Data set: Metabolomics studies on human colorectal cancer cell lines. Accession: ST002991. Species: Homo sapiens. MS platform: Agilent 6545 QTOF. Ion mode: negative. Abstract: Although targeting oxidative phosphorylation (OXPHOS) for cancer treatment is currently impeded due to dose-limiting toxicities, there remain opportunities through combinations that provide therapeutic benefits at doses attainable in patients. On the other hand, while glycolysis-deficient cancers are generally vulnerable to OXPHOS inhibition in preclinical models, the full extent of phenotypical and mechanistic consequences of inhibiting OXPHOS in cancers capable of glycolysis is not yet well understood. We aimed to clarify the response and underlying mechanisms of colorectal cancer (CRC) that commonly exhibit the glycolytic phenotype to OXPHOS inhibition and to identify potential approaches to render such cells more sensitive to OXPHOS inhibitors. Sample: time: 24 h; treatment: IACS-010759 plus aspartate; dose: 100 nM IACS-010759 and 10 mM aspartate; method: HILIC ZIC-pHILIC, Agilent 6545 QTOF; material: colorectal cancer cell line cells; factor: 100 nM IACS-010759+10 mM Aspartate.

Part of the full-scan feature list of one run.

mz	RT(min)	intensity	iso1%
116.907	4.77	1.4e5	-
118.918	4.77	6.6e4	-
116.921	4.80	6.7e4	-
119.050	4.89	9.3e4	-
120.040	4.91	1.3e4	-
119.036	5.05	1.8e5	-
435.105	5.72	1.1e4	-
196.028	5.75	1.4e4	11
252.034	5.96	1.6e4	-
252.014	5.99	2.8e4	-
435.083	6.30	2.6e4	28
435.104	6.30	1.5e4	-
435.104	6.67	1.2e4	-
283.263	6.72	1.2e4	-
255.232	6.74	1.1e4	-
996.011	6.75	4.2e4	-
135.971	6.82	1.3e4	-
194.988	6.86	1.1e4	-
311.168	7.05	1.8e4	-
325.183	7.08	1.7e4	-
1170.977	7.08	1.5e4	-
280.982	7.08	1.2e4	-
494.969	7.09	1.3e4	-
248.974	7.11	1.2e7	3
249.992	7.12	1.8e5	-
352.076	7.12	1.9e4	-
471.942	7.13	1.5e4	-
416.089	7.16	1.5e4	-
1169.974	7.17	6.2e4	-
198.954	7.17	1.1e4	-
337.904	7.18	1.5e5	5
337.926	7.18	7.6e4	-
339.923	7.18	3.2e4	-
560.875	7.19	7.5e4	7
196.028	7.19	1.2e4	-
388.968	7.20	1.9e4	-
344.978	7.20	1.2e4	-
353.048	7.21	2.3e5	20
237.124	7.21	1.8e5	13
353.071	7.21	1.2e5	20
237.143	7.21	9.2e4	12
371.059	7.21	2.5e4	23
297.170	7.21	2.0e4	18
127.040	7.21	1.7e4	-
121.029	7.21	1.5e4	-
143.021	7.21	1.3e4	-
187.061	7.21	1.3e4	-
171.030	7.21	1.2e4	-
190.054	7.22	1.2e5	10
190.070	7.22	5.8e4	-
186.113	7.22	3.5e4	13
61.989	7.22	3.2e4	-
134.047	7.22	2.5e4	-
173.045	7.22	2.3e4	-
186.130	7.22	2.0e4	-
303.144	7.22	1.8e4	-
188.092	7.22	1.8e4	-
214.144	7.22	1.7e4	16
61.998	7.22	1.7e4	-
289.128	7.22	1.5e4	17
243.158	7.22	1.3e4	-
134.061	7.22	1.2e4	-
371.082	7.22	1.2e4	-
129.056	7.22	1.2e4	-
176.038	7.23	9.4e4	10
176.054	7.23	4.7e4	9
189.076	7.23	1.4e4	-
173.061	7.23	1.1e4	-
252.014	7.67	2.3e4	-
133.992	7.73	1.3e4	-
252.034	8.02	1.3e4	-
560.900	8.07	1.2e4	-
311.168	8.61	1.2e4	-
560.899	8.62	1.2e4	-
560.900	8.90	1.2e4	-
435.083	8.94	3.5e4	-
435.105	9.20	1.8e4	-
86.011	9.29	1.1e4	-
352.076	9.34	2.2e4	-
435.105	9.39	1.6e4	-
281.118	9.40	1.2e4	-
218.103	9.42	2.6e5	11
218.120	9.42	1.4e5	10
322.077	9.42	2.4e4	-
437.214	9.42	2.2e4	26
322.098	9.42	1.3e4	-
86.000	9.43	2.0e4	-
281.098	9.49	2.3e4	-
128.021	9.58	2.3e4	6
82.954	9.73	1.1e4	-
164.002	9.77	1.8e4	-
435.105	9.85	1.6e4	-
130.051	9.91	1.6e4	-
166.018	10.09	1.4e5	7
166.034	10.09	7.2e4	8
560.900	10.10	1.3e4	-
190.072	10.12	2.3e4	-
181.050	10.15	2.0e4	-
190.088	10.16	1.1e4	-
196.028	10.33	1.6e4	-
